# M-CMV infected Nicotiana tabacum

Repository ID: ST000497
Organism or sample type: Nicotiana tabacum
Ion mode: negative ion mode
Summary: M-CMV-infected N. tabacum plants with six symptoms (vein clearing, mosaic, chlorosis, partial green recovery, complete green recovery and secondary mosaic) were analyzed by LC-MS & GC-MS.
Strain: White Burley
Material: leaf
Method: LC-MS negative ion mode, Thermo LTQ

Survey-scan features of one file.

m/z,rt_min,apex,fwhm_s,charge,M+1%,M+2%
491.0,0.75,1.4e3,3,-,-,-
590.3,0.75,1.3e3,1,-,-,-
452.3,0.75,1.3e3,4,-,-,-
295.0,0.75,1.2e3,6,-,-,-
732.1,0.75,1.1e3,2,-,-,-
312.1,0.75,1.0e3,3,-,-,-
506.1,0.75,1.0e3,3,-,-,-
601.9,0.75,9.5e2,3,-,-,-
717.2,0.75,9.5e2,3,-,-,-
610.7,0.75,9.3e2,3,-,-,-
710.7,0.75,8.8e2,4,-,-,-
378.0,0.75,7.3e2,8,-,-,-
689.0,0.75,7.2e2,4,-,-,-
529.3,0.75,6.9e2,6,-,-,-
177.1,0.76,4.7e3,8,-,-,-
478.1,0.76,2.4e3,4,-,-,-
535.0,0.76,2.3e3,3,-,-,-
536.9,0.76,2.0e3,4,-,-,-
499.0,0.76,2.0e3,3,-,-,-
534.1,0.76,2.0e3,6,-,-,-
500.7,0.76,1.1e3,3,-,-,-
593.0,0.76,1.1e3,5,-,-,-
496.1,0.76,1.0e3,6,-,-,-
707.3,0.76,9.7e2,2,-,-,-
660.9,0.76,9.0e2,4,-,-,-
662.2,0.76,6.5e2,5,-,-,-
334.9,0.76,4.3e3,2,-,-,-
299.0,0.76,4.2e3,6,-,-,-
275.1,0.76,3.9e3,4,-,-,-
316.2,0.76,3.6e3,3,-,-,-
291.1,0.76,3.3e3,3,-,-,-
492.3,0.76,2.0e3,2,-,-,-
391.0,0.76,1.7e3,7,-,-,-
296.1,0.76,1.6e3,3,-,-,-
545.9,0.76,8.9e2,3,-,-,-
627.7,0.76,7.2e2,4,-,-,-
159.1,0.77,4.6e3,7,-,-,-
98.3,0.77,3.2e3,5,-,-,-
240.0,0.77,2.6e3,4,-,-,-
297.0,0.77,2.5e3,6,-,-,-
239.0,0.77,1.8e3,4,-,-,-
346.9,0.77,1.1e3,4,-,-,-
314.3,0.77,1.0e3,2,-,-,-
554.8,0.77,9.3e2,2,-,-,-
713.1,0.77,5.4e2,2,-,-,-
220.0,0.78,2.3e3,7,-,-,-
360.6,0.78,2.2e3,3,-,-,-
504.1,0.78,7.8e2,5,-,-,-
238.1,0.78,7.1e2,5,-,-,-
464.9,0.78,6.4e2,6,-,-,-
276.9,0.79,3.5e3,8,-,-,-
306.1,0.79,1.1e3,4,-,-,-
522.0,0.79,8.4e2,4,-,-,-
483.8,0.79,5.5e2,4,-,-,-
86.2,0.80,1.8e3,3,-,-,-
208.2,0.80,1.5e3,2,-,-,-
280.1,0.80,8.6e2,5,-,-,-
395.2,0.80,7.9e2,4,-,-,-
205.1,0.80,4.0e3,3,-,-,-
85.1,0.80,1.1e3,11,-,-,-
303.6,0.80,1.0e3,4,-,-,-
494.6,0.81,6.3e2,2,-,-,-
525.9,0.81,6.1e2,3,-,-,-
379.2,0.82,4.4e3,2,-,-,-
478.8,0.82,3.4e3,2,1,31,-
422.1,0.82,2.9e3,3,-,-,-
436.9,0.82,2.7e3,2,-,-,-
745.2,0.82,2.0e3,2,-,-,-
503.1,0.82,1.8e3,5,-,-,-
566.0,0.82,1.4e3,2,-,-,-
401.1,0.82,1.4e3,2,-,-,-
515.2,0.82,1.2e3,2,-,-,-
480.8,0.82,1.2e3,2,1,46,-
530.1,0.82,9.0e2,3,-,-,-
578.6,0.82,8.5e2,3,-,-,-
581.0,0.82,7.9e2,3,-,-,-
546.5,0.82,7.9e2,2,-,-,-
524.9,0.82,7.8e2,3,-,-,-
522.3,0.82,7.1e2,6,-,-,-
552.3,0.82,7.0e2,2,-,-,-
729.1,0.82,6.6e2,3,-,-,-
588.2,0.82,6.6e2,4,-,-,-
505.2,0.82,6.5e2,3,-,-,-
761.1,0.82,5.7e2,2,-,-,-
540.8,0.82,5.1e2,3,-,-,-
743.2,0.83,3.6e3,2,1,53,-
421.0,0.83,3.0e3,3,-,-,-
377.1,0.83,2.7e3,2,-,-,-
418.9,0.83,2.4e3,2,-,-,-
420.3,0.83,1.8e3,3,-,-,-
477.1,0.83,1.7e3,3,-,-,-
727.1,0.83,1.5e3,2,-,-,-
281.5,0.83,9.5e2,3,-,-,-
496.6,0.83,8.9e2,3,-,-,-
512.3,0.83,8.2e2,2,-,-,-
766.7,0.83,7.6e2,3,-,-,-
759.3,0.83,7.2e2,2,-,-,-
497.6,0.83,6.4e2,5,-,-,-
474.9,0.83,5.8e2,2,-,-,-
332.3,0.83,5.7e2,5,-,-,-
577.3,0.83,5.7e2,3,-,-,-
301.1,0.83,5.6e2,6,-,-,-
234.1,0.84,2.0e3,2,-,-,-
482.9,0.84,5.9e2,4,-,-,-
520.1,0.84,5.5e2,2,-,-,-
130.0,0.85,3.3e3,2,-,-,-
386.3,0.85,9.7e2,2,-,-,-
665.2,0.86,1.7e3,3,-,-,-
176.4,0.86,1.5e3,3,-,-,-
300.1,0.86,5.7e2,2,-,-,-
178.4,0.87,4.8e3,3,-,-,-
303.2,0.87,6.2e2,3,-,-,-
311.0,0.88,3.3e3,3,1,17,14
348.8,0.88,6.5e2,2,-,-,-
376.5,0.88,5.8e2,3,-,-,-
221.0,0.89,2.3e3,5,-,-,-
309.1,0.89,1.3e3,3,-,-,-
288.1,0.89,7.3e2,3,-,-,-
260.0,0.90,3.7e3,2,-,-,-
304.0,0.90,2.3e3,3,1,26,-
310.4,0.90,9.7e2,5,-,-,-
326.1,0.90,7.0e2,3,-,-,-
264.9,0.90,2.7e3,3,-,-,-
322.2,0.90,5.9e2,2,-,-,-
200.2,0.91,1.1e3,8,-,-,-
236.8,0.92,2.4e3,19,1,23,-
541.1,0.92,6.6e2,2,-,-,-
503.2,0.93,3.0e3,2,1,19,-
665.1,0.93,1.2e3,3,-,-,-
142.1,0.93,8.5e2,17,-,-,-
525.3,0.93,5.9e2,3,-,-,-
317.5,0.93,5.6e2,5,-,-,-
234.1,0.94,1.2e3,3,-,-,-
307.1,0.94,5.8e2,5,-,-,-
329.1,0.95,4.5e3,2,1,19,-
382.1,0.96,8.3e2,4,1,29,-
536.2,0.97,7.3e2,3,-,-,-
222.1,1.00,2.2e3,4,-,-,-
278.4,1.00,1.1e3,6,-,-,-
160.2,1.00,9.0e2,4,-,-,-
267.4,1.00,5.8e2,7,-,-,-
261.0,1.01,7.6e2,7,-,-,-
310.4,1.01,6.6e2,3,-,-,-
694.4,1.01,5.0e2,9,-,-,-
327.2,1.01,2.0e3,3,1,21,-
394.2,1.01,5.6e2,4,-,-,-
395.1,1.02,3.8e3,2,1,21,9
197.0,1.02,3.4e3,2,-,-,-
243.0,1.02,2.0e3,2,-,-,-
305.1,1.03,2.1e3,2,-,-,-
320.0,1.03,8.5e2,2,-,-,-
392.2,1.03,7.2e2,3,-,-,-
393.1,1.04,1.7e3,3,-,-,-
342.1,1.04,6.1e2,3,-,-,-
271.0,1.05,1.2e3,3,-,-,-
293.1,1.06,5.6e2,3,-,-,-
827.1,1.06,5.1e2,2,-,-,-
267.1,1.07,1.6e3,3,-,-,-
302.4,1.07,1.3e3,3,-,-,-
204.1,1.07,1.1e3,2,-,-,-
404.2,1.07,7.7e2,2,-,-,-
311.4,1.07,6.8e2,5,-,-,-
282.4,1.07,5.6e2,11,-,-,-
268.9,1.07,4.9e3,3,1,15,-
196.9,1.07,4.9e3,2,1,23,-
303.0,1.07,4.7e3,2,1,12,-
312.8,1.07,3.2e3,3,1,18,-
477.2,1.07,2.9e3,2,1,31,-
417.1,1.07,2.3e3,2,1,26,-
359.2,1.07,2.1e3,2,1,27,24
493.3,1.07,2.1e3,1,1,18,-
338.2,1.07,1.9e3,2,1,22,24
234.9,1.07,1.8e3,2,-,-,-
401.2,1.07,1.8e3,2,-,-,-
403.1,1.07,1.5e3,2,-,-,-
331.2,1.07,1.4e3,2,-,-,-
402.1,1.07,1.3e3,2,-,-,-
551.2,1.07,1.1e3,2,-,-,-
479.3,1.07,1.0e3,1,1,15,-
535.3,1.07,9.9e2,2,-,-,-
358.3,1.07,8.6e2,3,-,-,-
685.3,1.07,8.3e2,2,1,49,-
459.1,1.07,7.5e2,2,-,-,-
371.2,1.07,7.5e2,2,-,-,-
363.1,1.07,6.3e2,2,-,-,-
405.1,1.07,6.2e2,2,-,-,-
447.1,1.07,6.0e2,2,-,-,-
669.2,1.07,5.9e2,3,-,-,-
803.4,1.07,5.3e2,1,-,-,-
202.1,1.08,2.9e3,3,-,-,-
245.1,1.08,1.9e3,3,-,-,-
268.1,1.08,1.8e3,3,-,-,-
402.4,1.08,1.5e3,3,-,-,-
308.1,1.08,1.2e3,2,-,-,-
206.1,1.08,1.1e3,3,-,-,-
236.2,1.08,1.0e3,3,-,-,-
291.0,1.08,9.1e2,3,-,-,-
196.3,1.08,8.6e2,3,-,-,-
397.1,1.08,8.3e2,2,-,-,-
373.1,1.11,2.1e3,2,1,15,-
